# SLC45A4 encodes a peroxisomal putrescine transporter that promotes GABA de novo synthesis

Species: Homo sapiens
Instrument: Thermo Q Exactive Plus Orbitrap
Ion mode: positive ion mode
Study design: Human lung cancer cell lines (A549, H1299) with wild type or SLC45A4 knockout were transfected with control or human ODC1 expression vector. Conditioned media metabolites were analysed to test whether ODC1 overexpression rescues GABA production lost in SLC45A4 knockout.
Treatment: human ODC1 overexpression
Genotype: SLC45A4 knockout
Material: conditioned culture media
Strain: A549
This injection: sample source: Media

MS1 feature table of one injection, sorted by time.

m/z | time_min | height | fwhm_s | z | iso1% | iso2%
209.102 | 5.96 | 1.4e5 | 13 | - | - | -
121.040 | 5.96 | 5.2e4 | 19 | - | - | -
294.003 | 5.96 | 4.0e4 | 5 | - | - | -
185.165 | 5.96 | 3.9e4 | 2 | - | - | -
459.102 | 5.97 | 6.8e4 | 8 | - | - | -
181.139 | 5.97 | 5.6e4 | 13 | - | - | -
584.357 | 5.97 | 4.1e4 | 2 | - | - | -
242.053 | 5.97 | 4.0e4 | 7 | - | - | -
202.084 | 5.97 | 1.6e5 | 16 | - | - | -
298.186 | 5.97 | 8.2e4 | 17 | - | - | -
162.112 | 5.97 | 7.7e4 | 9 | - | - | -
145.097 | 5.97 | 5.5e4 | 18 | - | - | -
205.068 | 5.97 | 4.7e4 | 6 | - | - | -
320.065 | 5.98 | 1.2e5 | 9 | - | - | -
230.079 | 5.98 | 1.1e5 | 14 | - | - | -
234.170 | 5.98 | 7.5e4 | 16 | - | - | -
89.116 | 5.98 | 7.2e4 | 50 | - | - | -
158.067 | 5.98 | 6.1e4 | 11 | - | - | -
460.311 | 5.98 | 5.3e4 | 9 | - | - | -
332.183 | 5.98 | 4.7e4 | 4 | - | - | -
244.079 | 5.98 | 4.5e4 | 5 | - | - | -
140.045 | 5.98 | 3.9e4 | 7 | - | - | -
155.081 | 5.98 | 4.0e4 | 4 | - | - | -
161.081 | 5.99 | 7.2e4 | 246 | - | - | -
185.081 | 5.99 | 4.0e4 | 4 | - | - | -
391.102 | 5.99 | 4.0e4 | 3 | - | - | -
354.264 | 5.99 | 3.9e4 | 5 | - | - | -
141.041 | 5.99 | 1.1e5 | 10 | - | - | -
339.060 | 5.99 | 7.7e4 | 11 | - | - | -
203.068 | 5.99 | 6.4e4 | 8 | - | - | -
296.100 | 5.99 | 4.5e4 | 4 | - | - | -
181.015 | 5.99 | 4.4e4 | 6 | - | - | -
240.152 | 5.99 | 4.3e4 | 7 | - | - | -
178.072 | 5.99 | 4.3e4 | 5 | - | - | -
121.065 | 5.99 | 4.2e4 | 9 | - | - | -
474.291 | 5.99 | 4.0e4 | 3 | - | - | -
186.062 | 6.00 | 1.4e5 | 13 | - | - | -
98.072 | 6.00 | 6.3e4 | 55 | - | - | -
162.076 | 6.00 | 4.8e4 | 8 | - | - | -
227.089 | 6.00 | 4.3e4 | 6 | - | - | -
282.191 | 6.00 | 4.3e4 | 5 | - | - | -
226.144 | 6.00 | 4.2e4 | 5 | - | - | -
180.095 | 6.00 | 4.1e4 | 6 | - | - | -
267.144 | 6.00 | 4.1e4 | 5 | - | - | -
216.028 | 6.00 | 4.0e4 | 4 | - | - | -
144.040 | 6.01 | 1.4e5 | 10 | - | - | -
204.052 | 6.01 | 6.0e4 | 13 | - | - | -
130.061 | 6.01 | 5.8e4 | 13 | - | - | -
326.253 | 6.01 | 4.9e4 | 12 | - | - | -
385.090 | 6.01 | 4.7e4 | 4 | - | - | -
294.206 | 6.01 | 4.1e4 | 5 | - | - | -
263.061 | 6.01 | 1.4e5 | 12 | - | - | -
157.170 | 6.01 | 7.2e4 | 46 | - | - | -
116.046 | 6.01 | 5.2e4 | 10 | - | - | -
518.317 | 6.01 | 5.1e4 | 6 | - | - | -
579.908 | 6.01 | 5.1e4 | 3 | - | - | -
237.144 | 6.01 | 4.5e4 | 14 | - | - | -
201.026 | 6.01 | 3.9e4 | 9 | - | - | -
253.044 | 6.02 | 8.1e4 | 7 | - | - | -
183.051 | 6.02 | 5.6e4 | 13 | - | - | -
227.992 | 6.02 | 4.6e4 | 5 | - | - | -
87.067 | 6.02 | 3.9e4 | 6 | - | - | -
257.100 | 6.02 | 2.1e5 | 9 | - | - | -
111.017 | 6.02 | 8.9e4 | 7 | - | - | -
140.057 | 6.02 | 5.1e4 | 13 | - | - | -
209.047 | 6.02 | 4.7e4 | 6 | - | - | -
345.231 | 6.02 | 4.5e4 | 8 | - | - | -
272.170 | 6.02 | 3.9e4 | 3 | - | - | -
146.118 | 6.03 | 5.9e4 | 48 | - | - | -
178.022 | 6.03 | 5.6e4 | 7 | - | - | -
187.058 | 6.03 | 9.1e4 | 10 | - | - | -
220.044 | 6.03 | 7.4e4 | 7 | - | - | -
249.049 | 6.03 | 5.8e4 | 5 | - | - | -
301.021 | 6.03 | 5.4e4 | 5 | - | - | -
230.989 | 6.03 | 5.0e4 | 2 | - | - | -
149.956 | 6.03 | 4.0e4 | 3 | - | - | -
205.033 | 6.04 | 1.0e5 | 6 | - | - | -
182.978 | 6.04 | 8.8e4 | 5 | - | - | -
180.049 | 6.04 | 8.1e4 | 5 | - | - | -
254.005 | 6.04 | 6.6e4 | 3 | - | - | -
177.038 | 6.05 | 9.2e4 | 7 | - | - | -
231.084 | 6.05 | 1.7e5 | 8 | - | - | -
203.934 | 6.05 | 7.4e4 | 4 | - | - | -
275.110 | 6.06 | 1.5e5 | 5 | - | - | -
119.086 | 6.06 | 4.6e4 | 7 | - | - | -
147.169 | 6.07 | 1.7e5 | 27 | - | - | -
319.136 | 6.07 | 8.3e4 | 5 | - | - | -
224.881 | 6.07 | 6.1e4 | 2 | - | - | -
241.973 | 6.07 | 1.1e5 | 4 | - | - | -
239.947 | 6.07 | 6.7e4 | 2 | - | - | -
253.924 | 6.07 | 5.0e4 | 1 | - | - | -
155.964 | 6.08 | 1.6e5 | 6 | - | - | -
599.854 | 6.08 | 1.3e5 | 4 | - | - | -
546.885 | 6.08 | 1.0e5 | 2 | - | - | -
402.883 | 6.08 | 9.7e4 | 2 | - | - | -
358.918 | 6.08 | 9.5e4 | 3 | - | - | -
617.887 | 6.08 | 8.2e4 | 1 | - | - | -
464.883 | 6.08 | 7.3e4 | 2 | - | - | -
213.110 | 6.08 | 5.7e4 | 2 | - | - | -
323.929 | 6.08 | 5.6e4 | 2 | - | - | -
96.056 | 6.08 | 4.9e4 | 46 | - | - | -
156.088 | 6.09 | 1.8e5 | 13 | - | - | -
400.903 | 6.09 | 1.4e5 | 3 | - | - | -
462.903 | 6.09 | 1.4e5 | 3 | - | - | -
302.974 | 6.09 | 1.3e5 | 4 | - | - | -
524.904 | 6.09 | 1.2e5 | 2 | - | - | -
252.929 | 6.09 | 1.1e5 | 3 | - | - | -
340.882 | 6.09 | 1.0e5 | 2 | - | - | -
274.936 | 6.09 | 1.0e5 | 2 | - | - | -
526.883 | 6.09 | 9.0e4 | 2 | - | - | -
263.985 | 6.09 | 7.8e4 | 2 | - | - | -
486.865 | 6.09 | 7.8e4 | 2 | - | - | -
229.962 | 6.09 | 7.3e4 | 3 | - | - | -
422.885 | 6.09 | 7.3e4 | 2 | - | - | -
316.934 | 6.09 | 6.8e4 | 3 | - | - | -
215.978 | 6.09 | 6.5e4 | 4 | - | - | -
303.141 | 6.09 | 6.2e4 | 2 | - | - | -
295.934 | 6.09 | 5.8e4 | 2 | - | - | -
333.188 | 6.09 | 4.9e4 | 3 | - | - | -
377.178 | 6.09 | 4.2e4 | 1 | - | - | -
242.100 | 6.09 | 1.3e5 | 5 | - | - | -
228.121 | 6.09 | 9.3e4 | 3 | - | - | -
212.936 | 6.09 | 8.7e4 | 3 | - | - | -
243.120 | 6.09 | 7.1e4 | 2 | - | - | -
201.110 | 6.09 | 6.2e4 | 2 | - | - | -
82.053 | 6.09 | 4.7e4 | 9 | - | - | -
233.099 | 6.10 | 1.6e5 | 7 | - | - | -
172.058 | 6.10 | 1.5e5 | 5 | - | - | -
317.208 | 6.10 | 2.1e5 | 16 | - | - | -
268.856 | 6.10 | 1.9e5 | 1 | - | - | -
399.178 | 6.10 | 1.5e5 | 2 | - | - | -
626.909 | 6.10 | 1.5e5 | 4 | - | - | -
419.970 | 6.10 | 1.3e5 | 3 | - | - | -
544.907 | 6.10 | 1.2e5 | 3 | - | - | -
237.967 | 6.10 | 9.9e4 | 6 | - | - | -
648.891 | 6.10 | 7.9e4 | 2 | - | - | -
345.988 | 6.10 | 7.6e4 | 2 | - | - | -
336.963 | 6.10 | 7.3e4 | 2 | - | - | -
156.042 | 6.11 | 2.3e5 | 3 | - | - | -
465.207 | 6.11 | 2.2e5 | 11 | - | - | -
522.924 | 6.11 | 1.8e5 | 2 | - | - | -
80.948 | 6.11 | 1.7e5 | 13 | - | - | -
438.916 | 6.11 | 1.2e5 | 6 | - | - | -
155.056 | 6.11 | 1.2e5 | 2 | - | - | -
356.913 | 6.11 | 1.2e5 | 3 | - | - | -
245.136 | 6.11 | 9.9e4 | 4 | - | - | -
242.962 | 6.11 | 9.7e4 | 3 | - | - | -
308.933 | 6.11 | 9.5e4 | 3 | - | - | -
628.888 | 6.11 | 9.2e4 | 2 | - | - | -
189.073 | 6.11 | 1.5e5 | 4 | - | - | -
365.073 | 6.11 | 1.4e5 | 4 | - | - | -
259.115 | 6.11 | 1.1e5 | 5 | - | - | -
520.920 | 6.11 | 1.0e5 | 2 | - | - | -
364.952 | 6.12 | 1.9e5 | 16 | - | - | -
241.116 | 6.12 | 1.2e5 | 4 | - | - | -
338.108 | 6.12 | 1.2e5 | 6 | - | - | -
285.056 | 6.12 | 2.2e5 | 6 | - | - | -
564.910 | 6.12 | 1.6e5 | 5 | - | - | -
533.909 | 6.12 | 1.6e5 | 4 | - | - | -
266.892 | 6.12 | 1.2e5 | 15 | - | - | -
809.940 | 6.12 | 1.1e5 | 1 | - | - | -
501.974 | 6.12 | 1.0e5 | 4 | - | - | -
197.090 | 6.12 | 9.5e4 | 4 | - | - | -
306.160 | 6.12 | 9.3e4 | 3 | - | - | -
104.009 | 6.12 | 8.6e4 | 4 | - | - | -
358.945 | 6.13 | 2.3e5 | 6 | - | - | -
820.919 | 6.13 | 2.3e5 | 8 | - | - | -
660.964 | 6.13 | 1.9e5 | 9 | - | - | -
492.907 | 6.13 | 1.8e5 | 4 | - | - | -
604.925 | 6.13 | 1.5e5 | 2 | - | - | -
326.957 | 6.13 | 1.5e5 | 2 | - | - | -
487.189 | 6.13 | 1.1e5 | 3 | - | - | -
345.204 | 6.13 | 1.1e5 | 5 | - | - | -
623.953 | 6.13 | 2.1e5 | 5 | - | - | -
448.979 | 6.13 | 2.0e5 | 5 | - | - | -
574.910 | 6.13 | 1.8e5 | 3 | - | - | -
810.916 | 6.13 | 1.7e5 | 4 | - | - | -
539.956 | 6.13 | 1.5e5 | 2 | - | - | -
269.134 | 6.13 | 1.3e5 | 1 | - | - | -
229.068 | 6.13 | 9.8e4 | 4 | - | - | -
861.920 | 6.14 | 2.3e5 | 7 | - | - | -
184.889 | 6.14 | 2.1e5 | 40 | - | - | -
222.071 | 6.14 | 1.9e5 | 9 | - | - | -
543.998 | 6.14 | 1.8e5 | 9 | - | - | -
130.958 | 6.14 | 1.8e5 | 16 | - | - | -
361.235 | 6.14 | 1.6e5 | 6 | - | - | -
750.896 | 6.14 | 1.5e5 | 3 | - | - | -
592.940 | 6.14 | 1.4e5 | 3 | - | - | -
674.941 | 6.14 | 1.4e5 | 2 | - | - | -
914.900 | 6.14 | 1.3e5 | 2 | - | - | -
608.966 | 6.14 | 1.3e5 | 10 | - | - | -
580.993 | 6.14 | 1.3e5 | 7 | - | - | -
333.955 | 6.14 | 1.2e5 | 3 | - | - | -
437.236 | 6.14 | 1.1e5 | 6 | - | - | -
123.003 | 6.14 | 9.8e4 | 4 | - | - | -
228.992 | 6.15 | 2.3e5 | 6 | - | - | -
256.987 | 6.15 | 2.1e5 | 8 | - | - | -
705.956 | 6.15 | 2.0e5 | 5 | - | - | -
502.940 | 6.15 | 1.9e5 | 2 | - | - | -
174.082 | 6.15 | 1.6e5 | 8 | - | - | -
350.795 | 6.15 | 1.5e5 | 8 | - | - | -
322.970 | 6.15 | 1.4e5 | 2 | - | - | -
321.950 | 6.15 | 1.4e5 | 6 | - | - | -
720.516 | 6.15 | 1.4e5 | 3 | - | - | -
331.209 | 6.15 | 1.3e5 | 7 | - | - | -
408.960 | 6.15 | 1.2e5 | 7 | - | - | -
530.982 | 6.15 | 1.2e5 | 5 | - | - | -
212.004 | 6.15 | 1.1e5 | 7 | - | - | -
972.944 | 6.15 | 2.4e5 | 6 | - | - | -
777.969 | 6.15 | 2.4e5 | 4 | - | - | -
809.939 | 6.15 | 2.1e5 | 6 | - | - | -
229.025 | 6.15 | 1.7e5 | 8 | - | - | -
787.958 | 6.15 | 1.6e5 | 9 | - | - | -
638.513 | 6.15 | 1.4e5 | 4 | - | - | -
672.996 | 6.15 | 1.2e5 | 10 | - | - | -
385.277 | 6.15 | 1.2e5 | 3 | - | - | -
626.001 | 6.15 | 1.2e5 | 7 | - | - | -
873.901 | 6.15 | 1.1e5 | 2 | - | - | -
690.966 | 6.15 | 9.7e4 | 3 | - | - | -
927.026 | 6.15 | 9.2e4 | 2 | - | - | -
351.213 | 6.16 | 1.9e5 | 7 | - | - | -
354.009 | 6.16 | 1.8e5 | 4 | - | - | -
859.972 | 6.16 | 1.6e5 | 4 | - | - | -
748.004 | 6.16 | 1.5e5 | 6 | - | - | -
502.996 | 6.16 | 1.4e5 | 3 | - | - | -
682.972 | 6.16 | 1.4e5 | 5 | - | - | -
377.946 | 6.16 | 1.3e5 | 5 | - | - | -
794.923 | 6.16 | 1.2e5 | 4 | - | - | -
604.954 | 6.16 | 1.1e5 | 4 | - | - | -
80.050 | 6.16 | 1.0e5 | 3 | - | - | -
569.969 | 6.16 | 2.2e5 | 2 | - | - | -
580.974 | 6.16 | 2.2e5 | 4 | - | - | -
556.009 | 6.16 | 2.0e5 | 3 | - | - | -
920.463 | 6.16 | 1.9e5 | 4 | - | - | -
830.950 | 6.16 | 1.7e5 | 6 | - | - | -
951.964 | 6.16 | 1.3e5 | 4 | - | - | -
404.973 | 6.16 | 1.2e5 | 6 | - | - | -
941.975 | 6.16 | 1.2e5 | 3 | - | - | -
304.074 | 6.16 | 1.1e5 | 2 | - | - | -
120.987 | 6.16 | 9.2e4 | 3 | - | - | -
379.992 | 6.17 | 2.4e5 | 10 | - | - | -
867.480 | 6.17 | 2.2e5 | 5 | - | - | -
393.209 | 6.17 | 2.1e5 | 15 | - | - | -
561.483 | 6.17 | 2.1e5 | 7 | - | - | -
590.994 | 6.17 | 2.1e5 | 10 | - | - | -
353.976 | 6.17 | 1.9e5 | 6 | - | - | -
284.993 | 6.17 | 1.8e5 | 7 | - | - | -
672.005 | 6.17 | 1.7e5 | 5 | - | - | -
802.018 | 6.17 | 1.7e5 | 4 | - | - | -
989.983 | 6.17 | 1.7e5 | 2 | - | - | -
934.966 | 6.17 | 1.7e5 | 7 | - | - | -
949.483 | 6.17 | 1.6e5 | 5 | 2 | 154 | -
908.482 | 6.17 | 1.5e5 | 5 | - | - | -
604.433 | 6.17 | 1.5e5 | 6 | - | - | -
326.957 | 6.17 | 1.4e5 | 6 | - | - | -
814.499 | 6.17 | 1.4e5 | 5 | - | - | -
953.951 | 6.17 | 1.4e5 | 5 | - | - | -
175.001 | 6.17 | 9.8e4 | 4 | - | - | -
432.722 | 6.17 | 9.7e4 | 5 | - | - | -
826.480 | 6.17 | 2.4e5 | 5 | - | - | -
444.960 | 6.17 | 2.4e5 | 15 | - | - | -
416.987 | 6.17 | 2.3e5 | 10 | - | - | -
838.461 | 6.17 | 2.3e5 | 6 | - | - | -
631.004 | 6.17 | 2.2e5 | 3 | - | - | -
686.925 | 6.17 | 2.1e5 | 4 | - | - | -
854.999 | 6.17 | 2.1e5 | 4 | 2 | 67 | -
832.899 | 6.17 | 2.0e5 | 5 | - | - | -
806.990 | 6.17 | 1.8e5 | 3 | - | - | -
727.437 | 6.17 | 1.7e5 | 8 | - | - | -
498.990 | 6.17 | 1.7e5 | 9 | - | - | -
871.949 | 6.17 | 1.7e5 | 7 | - | - | -
993.009 | 6.17 | 1.7e5 | 3 | - | - | -
891.442 | 6.17 | 1.5e5 | 5 | - | - | -
643.486 | 6.17 | 1.5e5 | 5 | - | - | -
389.230 | 6.17 | 1.5e5 | 7 | - | - | -
961.463 | 6.17 | 1.4e5 | 3 | - | - | -
900.973 | 6.17 | 1.3e5 | 4 | - | - | -
761.517 | 6.17 | 1.3e5 | 3 | - | - | -
725.489 | 6.17 | 1.3e5 | 3 | - | - | -
719.927 | 6.17 | 1.2e5 | 4 | - | - | -
888.993 | 6.17 | 1.2e5 | 4 | - | - | -
633.942 | 6.17 | 1.2e5 | 4 | - | - | -
713.008 | 6.17 | 1.2e5 | 2 | - | - | -
684.486 | 6.17 | 1.2e5 | 5 | - | - | -
584.976 | 6.17 | 1.1e5 | 2 | - | - | -
433.293 | 6.17 | 1.0e5 | 5 | - | - | -
193.143 | 6.17 | 1.0e5 | 2 | - | - | -
541.482 | 6.17 | 8.7e4 | 2 | - | - | -
189.970 | 6.18 | 1.8e5 | 13 | - | - | -
106.046 | 6.18 | 1.4e5 | 8 | - | - | -
745.613 | 6.18 | 1.2e5 | 10 | - | - | -
446.956 | 6.18 | 1.2e5 | 13 | - | - | -
818.970 | 6.18 | 2.1e5 | 4 | - | - | -
662.975 | 6.18 | 2.0e5 | 6 | - | - | -
597.511 | 6.18 | 1.6e5 | 5 | - | - | -
584.943 | 6.18 | 1.5e5 | 8 | - | - | -
338.990 | 6.18 | 1.4e5 | 3 | - | - | -
532.463 | 6.18 | 1.3e5 | 4 | - | - | -
277.128 | 6.18 | 9.3e4 | 3 | - | - | -
645.434 | 6.19 | 2.0e5 | 7 | 2 | 59 | -
541.951 | 6.19 | 2.0e5 | 9 | - | - | -
82.027 | 6.19 | 1.7e5 | 12 | - | - | -
440.948 | 6.19 | 1.4e5 | 7 | - | - | -
419.970 | 6.19 | 1.6e5 | 10 | - | - | -
118.123 | 6.19 | 1.5e5 | 3 | - | - | -
487.189 | 6.19 | 1.1e5 | 3 | - | - | -
435.988 | 6.19 | 9.4e4 | 2 | - | - | -
943.921 | 6.20 | 1.8e5 | 6 | - | - | -
259.115 | 6.20 | 1.3e5 | 2 | - | - | -
289.126 | 6.20 | 1.8e5 | 21 | - | - | -
891.942 | 6.20 | 1.4e5 | 5 | - | - | -
84.064 | 6.20 | 1.3e5 | 11 | - | - | -
914.900 | 6.20 | 1.3e5 | 4 | - | - | -
123.003 | 6.20 | 1.2e5 | 6 | - | - | -
147.016 | 6.20 | 9.8e4 | 6 | - | - | -
132.003 | 6.21 | 2.3e5 | 11 | - | - | -
656.913 | 6.21 | 2.2e5 | 4 | - | - | -
604.922 | 6.21 | 2.1e5 | 8 | - | - | -
789.949 | 6.21 | 2.1e5 | 6 | - | - | -
809.441 | 6.21 | 2.0e5 | 4 | - | - | -
739.906 | 6.21 | 1.6e5 | 10 | - | - | -
252.980 | 6.21 | 1.4e5 | 11 | - | - | -
522.950 | 6.21 | 1.3e5 | 8 | - | - | -
760.929 | 6.21 | 1.2e5 | 3 | - | - | -
129.052 | 6.21 | 1.1e5 | 8 | - | - | -
190.003 | 6.21 | 1.0e5 | 4 | - | - | -
459.949 | 6.21 | 9.0e4 | 3 | - | - | -
952.941 | 6.21 | 2.3e5 | 8 | - | - | -
498.956 | 6.21 | 2.1e5 | 6 | - | - | -
510.937 | 6.21 | 2.0e5 | 10 | - | - | -
686.436 | 6.21 | 1.8e5 | 9 | - | - | -
411.010 | 6.21 | 1.7e5 | 15 | - | - | -
436.012 | 6.21 | 1.5e5 | 8 | - | - | -
273.095 | 6.21 | 1.1e5 | 9 | - | - | -
668.892 | 6.21 | 1.1e5 | 8 | - | - | -
625.943 | 6.22 | 1.8e5 | 6 | - | - | -
686.925 | 6.22 | 1.6e5 | 3 | - | - | -
574.910 | 6.22 | 1.6e5 | 6 | - | - | -
532.952 | 6.22 | 1.3e5 | 5 | - | - | -
128.907 | 6.22 | 8.8e4 | 8 | - | - | -
148.023 | 6.22 | 8.6e4 | 6 | - | - | -
626.909 | 6.22 | 2.1e5 | 7 | - | - | -
870.938 | 6.22 | 2.1e5 | 10 | - | - | -
366.139 | 6.22 | 2.0e5 | 15 | - | - | -
533.909 | 6.22 | 1.7e5 | 4 | - | - | -
262.134 | 6.22 | 1.4e5 | 6 | - | - | -
386.077 | 6.22 | 1.4e5 | 7 | - | - | -
304.074 | 6.22 | 1.4e5 | 4 | - | - | -
322.970 | 6.22 | 1.3e5 | 4 | - | - | -
742.966 | 6.22 | 9.9e4 | 2 | - | - | -
474.001 | 6.22 | 9.0e4 | 3 | - | - | -
104.107 | 6.23 | 1.6e5 | 36 | - | - | -
518.014 | 6.23 | 8.0e4 | 2 | - | - | -
107.967 | 6.23 | 2.1e5 | 57 | - | - | -
191.115 | 6.23 | 1.3e5 | 5 | - | - | -
385.210 | 6.23 | 1.1e5 | 6 | - | - | -
92.037 | 6.23 | 1.0e5 | 147 | - | - | -
750.896 | 6.24 | 1.4e5 | 5 | - | - | -
954.920 | 6.24 | 9.9e4 | 3 | - | - | -
427.991 | 6.24 | 8.5e4 | 5 | - | - | -
236.933 | 6.24 | 8.1e4 | 5 | - | - | -
586.890 | 6.24 | 1.9e5 | 6 | - | - | -
337.967 | 6.24 | 1.8e5 | 18 | - | - | -
564.909 | 6.24 | 1.7e5 | 6 | - | - | -
225.205 | 6.24 | 1.5e5 | 9 | - | - | -
520.920 | 6.24 | 1.0e5 | 4 | - | - | -
520.967 | 6.24 | 6.9e4 | 3 | - | - | -
646.912 | 6.25 | 2.2e5 | 6 | - | - | -
393.297 | 6.25 | 2.2e5 | 7 | - | - | -
135.003 | 6.25 | 2.2e5 | 14 | - | - | -
277.089 | 6.25 | 2.1e5 | 2 | - | - | -
628.887 | 6.25 | 1.8e5 | 6 | - | - | -
321.950 | 6.25 | 1.5e5 | 10 | - | - | -
599.854 | 6.25 | 1.3e5 | 4 | - | - | -
708.912 | 6.25 | 1.2e5 | 7 | - | - | -
437.236 | 6.25 | 1.0e5 | 8 | - | - | -
730.894 | 6.25 | 1.0e5 | 3 | - | - | -
511.927 | 6.25 | 1.0e5 | 4 | - | - | -
740.895 | 6.25 | 1.0e5 | 4 | - | - | -
285.142 | 6.25 | 9.7e4 | 10 | - | - | -
333.955 | 6.25 | 7.9e4 | 5 | - | - | -
300.113 | 6.25 | 6.7e4 | 5 | - | - | -
528.965 | 6.25 | 6.1e4 | 2 | - | - | -
602.948 | 6.25 | 1.6e5 | 13 | - | - | -
215.986 | 6.26 | 2.1e5 | 18 | - | - | -
492.907 | 6.26 | 1.5e5 | 6 | - | - | -
242.100 | 6.26 | 1.4e5 | 7 | - | - | -
333.152 | 6.26 | 1.0e5 | 14 | - | - | -
286.126 | 6.26 | 9.8e4 | 9 | - | - | -
187.045 | 6.26 | 7.4e4 | 2 | - | - | -
189.073 | 6.26 | 1.7e5 | 5 | - | - | -
156.042 | 6.26 | 1.5e5 | 3 | - | - | -
259.115 | 6.26 | 1.2e5 | 4 | - | - | -
177.038 | 6.26 | 1.1e5 | 4 | - | - | -
405.186 | 6.26 | 8.2e4 | 4 | - | - | -
329.007 | 6.27 | 2.3e5 | 17 | - | - | -
438.942 | 6.27 | 1.7e5 | 16 | - | - | -
233.099 | 6.27 | 1.6e5 | 9 | - | - | -
482.906 | 6.27 | 1.3e5 | 7 | - | - | -
790.915 | 6.27 | 1.3e5 | 6 | - | - | -
